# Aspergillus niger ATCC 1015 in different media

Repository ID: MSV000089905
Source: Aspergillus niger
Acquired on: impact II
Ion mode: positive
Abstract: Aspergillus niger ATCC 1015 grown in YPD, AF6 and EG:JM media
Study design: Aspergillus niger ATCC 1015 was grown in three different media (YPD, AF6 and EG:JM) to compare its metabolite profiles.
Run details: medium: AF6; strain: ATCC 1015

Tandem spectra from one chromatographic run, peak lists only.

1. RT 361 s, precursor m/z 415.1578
121.097 [1]
127.030 [2]
143.029 [2]
161.039 [2]
167.101 [1]
190.038 [2]
197.074 [7]
201.952 [1]
207.061 [6]
222.143 [2]
241.102 [5]
293.064 [2]
295.277 [1]
313.089 [4]
315.104 [1]
327.070 [4]
359.095 [17]
360.100 [2]
371.168 [30]
372.172 [7]
413.218 [1]
415.158 [100]

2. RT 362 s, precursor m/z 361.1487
129.013 [15]
138.997 [100]
140.001 [8]
143.028 [8]
155.011 [5]
157.009 [5]
161.040 [8]
172.024 [15]
173.021 [61]
182.009 [14]
183.006 [58]
185.077 [18]
194.112 [10]
200.021 [15]
201.016 [41]
203.087 [5]
221.040 [5]
227.054 [4]
228.088 [5]
229.085 [20]
258.919 [4]
306.277 [7]

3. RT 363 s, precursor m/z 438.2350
125.019 [35]
129.014 [29]
136.069 [42]
143.027 [41]
161.041 [70]
167.029 [30]
174.145 [28]
187.091 [44]
189.036 [30]
194.033 [25]
195.025 [22]
199.090 [22]
213.108 [22]
215.086 [25]
222.143 [100]
231.049 [34]
234.146 [37]
235.142 [28]
240.154 [62]
255.081 [30]
285.094 [28]
329.151 [26]

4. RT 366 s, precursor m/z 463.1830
129.013 [38]
138.998 [50]
143.029 [27]
157.008 [28]
177.086 [28]
187.092 [72]
195.097 [30]
225.039 [22]
243.047 [26]
255.943 [45]
271.042 [65]
285.095 [72]
298.908 [32]
300.909 [40]
302.904 [23]
316.922 [70]
317.921 [26]
318.917 [100]
319.917 [34]
320.914 [60]
372.984 [24]
374.978 [23]

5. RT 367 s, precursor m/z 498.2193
133.044 [38]
138.997 [19]
157.009 [43]
161.039 [24]
171.145 [23]
179.051 [23]
181.082 [26]
185.077 [39]
187.093 [100]
199.093 [51]
233.026 [27]
235.115 [41]
271.044 [33]
289.054 [21]
327.105 [25]
329.155 [34]
345.118 [39]
346.121 [19]
355.103 [26]
373.113 [26]
401.180 [22]
429.176 [21]

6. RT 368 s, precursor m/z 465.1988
115.034 [42]
129.013 [38]
133.045 [31]
138.997 [36]
154.117 [49]
157.008 [39]
161.039 [100]
171.146 [52]
177.088 [30]
179.051 [29]
187.093 [54]
194.111 [59]
199.094 [39]
222.143 [31]
235.114 [31]
255.920 [48]
271.043 [34]
284.922 [40]
285.094 [40]
303.922 [35]
316.922 [53]
318.919 [55]

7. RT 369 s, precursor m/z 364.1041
129.013 [17]
138.998 [100]
172.025 [19]
173.020 [59]
177.086 [14]
182.008 [17]
183.006 [54]
194.112 [20]
200.020 [15]
201.017 [49]
204.954 [15]
220.950 [43]
222.966 [52]
232.952 [22]
238.961 [83]
240.975 [14]
248.957 [78]
250.963 [48]
256.971 [25]
260.955 [16]
264.940 [20]
266.958 [16]

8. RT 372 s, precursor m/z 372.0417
121.060 [17]
155.102 [15]
182.150 [40]
193.010 [40]
202.966 [15]
212.948 [34]
228.945 [34]
230.959 [83]
231.965 [15]
232.955 [34]
234.957 [18]
246.956 [93]
248.952 [53]
249.954 [15]
250.951 [35]
256.950 [100]
258.949 [46]
260.946 [28]
266.963 [16]
268.961 [18]
274.951 [17]
285.008 [17]

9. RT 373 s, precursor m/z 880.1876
234.143 [4]
291.083 [5]
313.065 [10]
339.105 [4]
538.021 [15]
539.021 [6]
611.107 [7]
612.096 [7]
613.101 [100]
614.104 [29]
615.107 [9]
880.189 [6]

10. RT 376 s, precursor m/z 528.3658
133.081 [5]
154.118 [14]
157.129 [4]
171.145 [41]
182.149 [6]
220.127 [6]
222.143 [100]
223.091 [5]
223.147 [10]
234.142 [7]
313.065 [6]
323.231 [18]
324.211 [4]
324.238 [5]
329.155 [42]
330.162 [11]
341.242 [19]

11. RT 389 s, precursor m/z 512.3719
154.118 [50]
171.145 [100]
172.129 [6]
172.149 [16]
194.112 [5]
305.101 [5]
305.221 [8]
306.206 [4]
323.232 [24]
324.235 [7]
325.248 [20]
326.251 [4]
341.242 [16]

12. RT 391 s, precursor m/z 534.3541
125.018 [2]
139.033 [3]
140.063 [3]
157.046 [2]
177.087 [5]
194.111 [3]
195.097 [4]
205.045 [2]
209.113 [2]
226.049 [2]
301.053 [2]
305.101 [14]
306.104 [2]
343.068 [3]
343.174 [3]
347.231 [13]
348.228 [4]
363.224 [19]
364.229 [3]
405.173 [2]
531.348 [3]
534.354 [100]

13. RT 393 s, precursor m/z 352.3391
131.925 [48]
133.924 [45]
135.075 [54]
137.092 [42]
149.018 [45]
154.119 [72]
171.142 [46]
175.108 [44]
177.969 [40]
180.994 [59]
182.151 [88]
183.151 [45]
189.959 [44]
194.111 [47]
198.928 [49]
227.199 [100]
242.061 [45]
250.253 [42]
251.123 [50]
278.246 [69]
336.197 [41]
350.228 [99]

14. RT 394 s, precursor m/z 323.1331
131.083 [100]
133.044 [40]
136.940 [37]
147.074 [41]
149.093 [80]
149.946 [38]
154.119 [79]
161.091 [52]
166.940 [41]
167.102 [72]
172.131 [40]
177.084 [40]
179.102 [36]
189.959 [42]
194.936 [44]
196.938 [52]
219.135 [58]
279.094 [69]
280.143 [39]
280.816 [36]
293.209 [42]
303.250 [40]

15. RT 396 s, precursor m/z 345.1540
130.920 [18]
131.925 [13]
148.931 [50]
155.103 [13]
156.106 [13]
158.925 [16]
166.941 [15]
171.946 [18]
175.976 [12]
176.924 [41]
177.936 [15]
189.959 [25]
194.937 [81]
200.864 [16]
202.937 [19]
204.933 [100]
204.977 [13]
205.934 [16]
217.954 [25]
220.915 [12]
225.120 [12]
240.231 [21]

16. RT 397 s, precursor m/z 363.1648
121.099 [16]
141.915 [21]
145.045 [14]
148.930 [15]
154.117 [16]
167.029 [16]
173.926 [17]
173.964 [14]
187.020 [61]
191.832 [17]
194.111 [100]
207.969 [19]
210.108 [22]
238.101 [14]
238.961 [18]
242.099 [16]
243.084 [26]
246.819 [16]
273.064 [15]
277.069 [14]
293.112 [17]
315.182 [17]

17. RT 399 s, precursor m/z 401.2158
125.020 [1]
133.044 [2]
187.019 [1]
201.033 [2]
233.025 [1]
234.143 [1]
243.083 [1]
273.093 [9]
274.098 [1]
329.156 [6]
330.158 [1]
345.152 [15]
346.156 [2]
399.200 [1]
401.215 [100]

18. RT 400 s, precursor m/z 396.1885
133.044 [6]
161.040 [12]
179.051 [14]
187.092 [5]
189.108 [4]
215.088 [5]
233.099 [12]
235.115 [100]
236.118 [12]
243.084 [9]
289.090 [5]
289.163 [7]
307.174 [31]
308.177 [5]
343.138 [11]
361.149 [11]

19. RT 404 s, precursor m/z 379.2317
115.035 [54]
133.045 [100]
137.090 [25]
139.035 [35]
143.028 [18]
147.112 [16]
149.091 [18]
161.040 [45]
165.087 [19]
179.051 [31]
181.080 [34]
190.082 [17]
190.153 [16]
191.940 [19]
194.111 [46]
208.129 [25]
209.113 [21]
210.109 [21]
211.142 [18]
277.215 [21]
321.206 [42]
334.235 [43]

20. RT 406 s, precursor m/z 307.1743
123.075 [28]
132.934 [26]
135.098 [21]
147.075 [26]
147.112 [22]
149.016 [25]
149.092 [21]
159.112 [32]
161.091 [24]
164.867 [29]
166.897 [31]
169.863 [26]
177.123 [28]
181.096 [45]
187.107 [42]
209.075 [25]
212.867 [22]
225.136 [100]
227.198 [23]
230.046 [24]
303.278 [36]
304.262 [21]

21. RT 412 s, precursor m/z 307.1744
115.034 [14]
133.045 [26]
151.055 [12]
161.040 [43]
235.116 [18]
247.202 [13]
254.868 [13]
255.085 [14]
263.825 [18]
270.022 [29]
272.877 [16]
273.185 [17]
274.186 [13]
275.200 [27]
277.216 [18]
289.215 [100]
290.214 [19]
291.195 [42]
293.210 [56]
294.241 [13]
304.189 [14]
305.156 [22]

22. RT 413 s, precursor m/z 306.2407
115.033 [49]
121.094 [57]
129.873 [63]
142.001 [55]
148.929 [87]
166.939 [55]
167.066 [55]
168.863 [75]
170.019 [69]
181.081 [100]
184.860 [54]
194.935 [89]
204.933 [63]
208.092 [57]
217.951 [49]
237.877 [89]
245.860 [48]
247.203 [49]
255.867 [49]
303.176 [70]
304.204 [60]
304.283 [62]

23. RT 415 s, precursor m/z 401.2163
125.016 [3]
133.044 [5]
141.013 [4]
154.117 [3]
155.101 [2]
165.086 [3]
167.030 [2]
172.110 [2]
173.042 [3]
191.830 [2]
194.112 [2]
212.122 [2]
233.062 [2]
234.143 [3]
248.159 [3]
261.034 [2]
273.094 [4]
274.095 [2]
329.157 [8]
345.150 [8]
399.199 [11]
401.216 [100]

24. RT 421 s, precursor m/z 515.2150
121.096 [7]
131.080 [5]
149.091 [42]
150.095 [5]
167.102 [21]
172.128 [6]
177.087 [42]
178.090 [8]
195.098 [100]
196.101 [13]
286.100 [4]

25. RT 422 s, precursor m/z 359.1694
131.080 [82]
138.998 [72]
139.919 [32]
141.086 [33]
141.917 [25]
149.092 [95]
159.078 [38]
167.101 [38]
177.086 [100]
182.008 [29]
183.005 [54]
187.020 [26]
187.038 [67]
194.110 [31]
195.098 [59]
201.017 [30]
275.074 [23]
278.246 [24]
296.277 [39]
297.241 [36]
298.246 [24]
321.218 [23]

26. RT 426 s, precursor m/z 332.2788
121.097 [30]
131.080 [33]
135.111 [55]
139.106 [53]
141.123 [26]
149.018 [40]
149.090 [32]
149.128 [34]
151.107 [26]
153.123 [43]
155.102 [100]
159.113 [30]
163.106 [24]
167.138 [46]
169.118 [54]
183.134 [47]
193.963 [39]
203.103 [43]
233.223 [26]
243.209 [35]
261.220 [57]
330.193 [30]

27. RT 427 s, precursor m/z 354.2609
123.950 [12]
135.920 [12]
149.019 [33]
149.093 [12]
161.092 [14]
171.975 [11]
182.149 [12]
189.086 [10]
194.110 [17]
198.030 [12]
211.929 [11]
238.917 [50]
239.921 [12]
240.916 [27]
256.926 [16]
258.924 [11]
261.217 [11]
275.197 [10]
295.275 [18]
321.220 [13]
352.245 [13]
354.261 [100]

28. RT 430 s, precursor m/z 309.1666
133.096 [88]
145.096 [49]
150.132 [42]
159.078 [39]
168.966 [43]
173.092 [38]
175.036 [38]
175.144 [38]
175.999 [100]
177.032 [39]
177.160 [39]
178.043 [47]
191.071 [41]
197.150 [50]
205.155 [53]
219.967 [42]
222.080 [60]
226.075 [49]
247.206 [57]
250.901 [41]
257.114 [38]
293.208 [75]

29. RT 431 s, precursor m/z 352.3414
113.959 [38]
123.113 [32]
139.987 [46]
162.990 [33]
167.983 [38]
176.023 [56]
177.032 [100]
179.047 [32]
180.055 [38]
185.006 [37]
194.111 [57]
196.984 [34]
199.023 [32]
223.039 [32]
224.044 [36]
225.040 [36]
227.008 [33]
227.034 [40]
241.158 [31]
292.226 [46]
293.209 [48]
295.272 [43]

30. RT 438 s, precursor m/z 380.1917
115.034 [16]
147.112 [16]
157.045 [17]
172.109 [24]
178.078 [16]
187.020 [82]
190.085 [19]
194.112 [54]
197.076 [16]
208.127 [26]
210.181 [22]
224.831 [17]
233.027 [35]
233.061 [19]
243.083 [18]
323.223 [27]
332.219 [100]
334.234 [31]
336.250 [29]
377.231 [18]
378.191 [16]
378.223 [18]

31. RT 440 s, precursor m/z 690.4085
133.080 [12]
171.076 [96]
177.107 [25]
194.111 [34]
195.113 [15]
197.093 [29]
215.103 [100]
241.120 [16]
250.174 [17]
259.130 [19]
264.026 [11]
275.929 [11]
278.138 [11]
333.175 [12]
348.213 [13]
352.250 [17]
365.279 [29]
381.241 [11]
382.252 [12]
395.063 [11]
474.856 [11]
687.282 [11]

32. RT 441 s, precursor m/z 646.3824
140.065 [33]
171.076 [100]
189.036 [38]
194.111 [100]
215.102 [59]
225.182 [34]
234.986 [42]
235.113 [46]
258.043 [35]
288.037 [39]
289.090 [41]
318.242 [45]
329.171 [36]
352.247 [35]
354.020 [34]
365.273 [68]
385.178 [38]
388.119 [38]
395.110 [38]
403.237 [39]
583.164 [83]
644.363 [34]

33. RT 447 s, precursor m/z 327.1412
129.013 [86]
130.017 [100]
138.997 [81]
145.096 [41]
148.929 [40]
155.102 [89]
166.119 [36]
169.116 [38]
172.858 [42]
173.128 [37]
175.108 [43]
177.122 [38]
181.079 [65]
185.076 [42]
186.081 [86]
227.198 [100]
247.203 [56]
268.120 [47]
271.074 [40]
275.197 [45]
279.091 [41]
327.141 [57]

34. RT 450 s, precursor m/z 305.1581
111.002 [9]
129.013 [47]
138.997 [100]
140.001 [10]
157.008 [16]
160.070 [8]
185.077 [5]
256.261 [65]
257.265 [14]
286.272 [7]

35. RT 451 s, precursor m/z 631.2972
154.117 [9]
155.103 [9]
181.082 [10]
187.093 [24]
194.111 [7]
235.116 [11]
281.136 [13]
313.167 [7]
314.080 [10]
315.082 [7]
327.141 [100]
328.115 [10]
329.155 [8]
334.235 [19]
336.250 [9]
349.122 [12]
355.067 [8]
368.237 [9]
385.179 [7]
463.142 [7]
547.082 [9]
565.089 [7]

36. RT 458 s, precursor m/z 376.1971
121.096 [11]
131.080 [16]
149.091 [77]
150.095 [7]
159.076 [16]
167.102 [18]
177.087 [100]
178.090 [12]
195.098 [50]
196.101 [8]

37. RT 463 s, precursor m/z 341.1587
109.096 [10]
121.096 [34]
131.080 [37]
135.112 [18]
137.092 [15]
147.111 [11]
149.091 [46]
149.127 [17]
151.106 [12]
155.102 [19]
159.112 [11]
161.128 [27]
167.102 [11]
177.087 [16]
194.936 [10]
195.099 [10]
219.207 [12]
226.253 [10]
240.230 [100]
241.232 [26]
249.071 [10]
261.220 [16]

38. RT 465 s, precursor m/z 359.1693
121.059 [13]
121.097 [22]
125.091 [7]
131.080 [26]
139.919 [8]
147.077 [7]
147.112 [7]
149.091 [100]
150.094 [11]
153.051 [15]
155.103 [10]
159.076 [8]
167.103 [23]
168.104 [8]
169.117 [19]
177.087 [60]
177.161 [7]
178.090 [8]
181.155 [8]
195.098 [48]
233.224 [7]
261.219 [16]

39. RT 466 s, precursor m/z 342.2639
119.080 [28]
121.096 [21]
123.111 [16]
131.080 [33]
133.095 [32]
135.112 [54]
139.071 [18]
141.085 [23]
145.097 [20]
147.113 [21]
149.091 [30]
149.127 [28]
155.101 [27]
161.128 [22]
167.101 [27]
181.157 [16]
218.858 [19]
221.078 [18]
240.229 [100]
243.207 [37]
261.220 [34]
279.230 [18]

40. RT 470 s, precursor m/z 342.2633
123.076 [23]
125.091 [26]
131.081 [25]
135.111 [46]
145.095 [18]
149.091 [24]
149.128 [32]
152.102 [21]
154.119 [20]
155.102 [19]
159.112 [22]
161.092 [18]
173.128 [30]
183.134 [18]
187.143 [20]
195.171 [18]
219.208 [22]
233.223 [30]
240.229 [100]
243.208 [22]
261.221 [44]
340.357 [23]

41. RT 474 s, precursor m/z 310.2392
155.102 [25]
169.118 [15]
172.129 [21]
195.134 [16]
209.113 [18]
237.109 [43]
247.203 [23]
255.120 [14]
261.220 [24]
275.199 [51]
277.214 [100]
278.218 [28]
279.230 [68]
292.225 [26]
293.210 [91]
294.213 [19]
294.242 [18]
295.225 [63]
296.228 [14]
296.257 [20]
308.218 [13]
310.236 [23]

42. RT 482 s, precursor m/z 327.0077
119.080 [30]
123.075 [30]
131.080 [28]
133.095 [45]
135.111 [62]
147.112 [31]
151.106 [55]
153.086 [20]
153.122 [60]
155.103 [19]
161.128 [23]
163.108 [30]
165.087 [19]
165.123 [100]
171.111 [30]
175.143 [35]
179.139 [45]
181.118 [65]
182.121 [21]
191.139 [20]
193.155 [19]
277.214 [64]

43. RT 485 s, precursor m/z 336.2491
123.074 [15]
138.964 [16]
141.914 [15]
147.115 [15]
149.055 [15]
153.086 [16]
161.092 [15]
163.108 [19]
164.868 [17]
170.112 [18]
195.060 [17]
196.132 [17]
197.151 [18]
198.874 [16]
206.955 [17]
210.218 [25]
246.195 [40]
278.244 [34]
281.190 [21]
290.145 [17]
334.234 [32]
336.252 [100]

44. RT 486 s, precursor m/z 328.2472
119.080 [8]
121.096 [15]
133.095 [22]
135.076 [16]
139.070 [16]
139.107 [16]
141.085 [8]
149.090 [13]
149.127 [10]
151.108 [14]
155.102 [10]
165.123 [20]
167.139 [8]
179.139 [92]
180.141 [13]
181.118 [7]
181.154 [11]
193.155 [11]
195.134 [37]
247.203 [14]
284.292 [100]
285.295 [9]

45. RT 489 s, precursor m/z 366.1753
143.913 [7]
149.128 [9]
154.117 [6]
166.079 [11]
176.139 [11]
180.095 [8]
183.096 [6]
191.017 [7]
193.118 [6]
194.111 [38]
221.050 [6]
222.107 [21]
226.044 [6]
238.101 [7]
256.262 [8]
258.278 [17]
268.261 [100]
306.281 [9]
318.237 [18]
320.255 [12]
324.326 [21]
332.221 [6]

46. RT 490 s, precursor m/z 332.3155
284.293 [100]
285.296 [20]
314.304 [5]
332.315 [15]

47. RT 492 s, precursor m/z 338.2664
117.063 [21]
121.096 [25]
135.111 [29]
147.110 [28]
149.091 [25]
151.108 [27]
153.088 [24]
154.118 [34]
155.139 [45]
163.145 [27]
170.113 [29]
173.128 [21]
175.144 [33]
184.101 [24]
210.217 [31]
220.129 [30]
240.229 [66]
246.194 [25]
261.221 [20]
282.279 [52]
336.249 [100]
338.263 [35]

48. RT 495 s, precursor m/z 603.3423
171.097 [33]
172.129 [18]
194.112 [33]
227.124 [78]
228.128 [18]
258.277 [39]
278.206 [16]
290.209 [50]
318.240 [25]
332.219 [58]
333.224 [24]
334.235 [39]
336.250 [100]
337.255 [20]
338.261 [15]
379.210 [25]
385.179 [23]
397.222 [56]
398.225 [19]
415.233 [59]
416.238 [17]
549.308 [17]

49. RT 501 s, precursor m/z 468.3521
142.117 [14]
156.133 [100]
171.145 [12]
177.122 [13]
179.139 [14]
190.123 [97]
191.126 [12]
194.112 [19]
263.236 [14]
277.215 [64]
278.212 [14]
279.231 [16]
288.252 [13]
296.256 [16]
310.233 [25]
332.217 [18]
336.250 [18]
349.170 [13]
385.178 [25]
464.326 [20]
465.328 [18]
468.353 [76]

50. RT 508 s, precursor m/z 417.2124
115.033 [15]
123.076 [14]
125.018 [43]
139.071 [12]
143.028 [32]
151.071 [38]
153.086 [15]
161.055 [10]
169.082 [10]
172.111 [30]
179.066 [22]
181.080 [11]
187.020 [69]
193.045 [15]
197.077 [11]
201.071 [17]
204.084 [67]
211.057 [8]
223.058 [10]
243.083 [100]
244.087 [14]
415.306 [14]

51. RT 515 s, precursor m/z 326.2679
119.080 [32]
121.096 [47]
123.112 [21]
131.082 [24]
133.097 [37]
147.112 [100]
149.949 [22]
151.070 [21]
151.107 [30]
157.096 [22]
159.016 [23]
161.129 [29]
165.122 [29]
179.139 [35]
189.159 [27]
193.156 [39]
233.186 [23]
245.224 [39]
247.203 [35]
275.201 [26]
282.279 [57]
282.314 [25]

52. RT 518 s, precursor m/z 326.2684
121.097 [59]
123.111 [44]
125.092 [43]
133.096 [53]
135.111 [40]
137.091 [55]
145.097 [42]
147.111 [87]
154.118 [37]
155.101 [49]
161.127 [100]
163.107 [39]
163.143 [46]
165.124 [51]
165.158 [37]
175.144 [42]
177.158 [38]
179.138 [70]
193.153 [38]
227.837 [37]
245.223 [46]
282.276 [45]

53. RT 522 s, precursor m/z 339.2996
121.096 [6]
133.096 [7]
161.127 [5]
165.123 [5]
240.231 [11]
240.266 [22]
241.270 [5]
283.262 [100]

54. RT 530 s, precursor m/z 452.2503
115.034 [13]
125.018 [15]
143.029 [11]
151.071 [7]
169.081 [12]
179.067 [6]
181.082 [11]
187.019 [70]
187.093 [33]
197.077 [7]
199.093 [13]
205.030 [8]
215.015 [11]
215.087 [8]
233.026 [49]
243.083 [100]
244.087 [10]
259.079 [9]
286.309 [15]
287.076 [8]
289.090 [24]
343.139 [8]

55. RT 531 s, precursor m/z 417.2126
115.034 [24]
125.018 [55]
139.069 [10]
143.029 [32]
145.009 [11]
149.093 [11]
151.070 [21]
153.086 [10]
161.056 [12]
169.081 [18]
179.066 [10]
181.082 [22]
187.019 [100]
188.022 [10]
195.098 [14]
201.072 [15]
215.015 [14]
215.088 [11]
233.028 [14]
243.083 [100]
249.112 [12]
415.304 [19]

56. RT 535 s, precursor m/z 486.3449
141.086 [2]
161.128 [2]
194.112 [2]
214.946 [3]
245.223 [3]
253.155 [3]
261.219 [2]
279.231 [3]
281.133 [5]
282.278 [3]
316.224 [6]
318.240 [5]
320.254 [5]
323.171 [3]
351.185 [2]
364.197 [17]
365.204 [3]
366.196 [6]
367.201 [3]
368.195 [4]
382.209 [3]
486.346 [100]

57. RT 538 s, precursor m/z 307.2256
131.081 [16]
133.096 [18]
135.075 [10]
147.076 [10]
149.091 [14]
161.128 [14]
163.107 [19]
165.122 [26]
177.124 [19]
183.997 [11]
187.142 [11]
191.139 [12]
193.155 [13]
212.234 [100]
213.235 [15]
247.202 [61]
268.295 [12]
275.198 [11]
289.215 [17]
304.298 [35]
305.157 [16]
305.301 [14]

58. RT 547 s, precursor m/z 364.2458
194.111 [7]
318.239 [50]
319.244 [8]
320.255 [27]
321.259 [4]
324.325 [100]
364.246 [42]

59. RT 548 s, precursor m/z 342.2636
121.096 [100]
133.095 [48]
135.112 [86]
137.090 [45]
145.097 [40]
147.112 [50]
149.092 [56]
149.128 [52]
159.112 [60]
163.144 [27]
165.124 [29]
167.137 [32]
173.128 [38]
177.160 [31]
181.155 [30]
219.208 [61]
233.224 [41]
240.230 [81]
243.208 [65]
261.220 [74]
283.262 [72]
340.358 [41]

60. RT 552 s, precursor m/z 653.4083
133.081 [15]
144.072 [8]
166.086 [19]
177.108 [32]
188.099 [22]
199.121 [12]
210.112 [19]
221.135 [29]
225.124 [44]
232.126 [16]
243.149 [11]
251.140 [9]
254.140 [8]
265.163 [10]
269.151 [8]
318.240 [15]
336.250 [17]
358.979 [100]
359.981 [13]
360.977 [54]
364.246 [17]
373.216 [19]
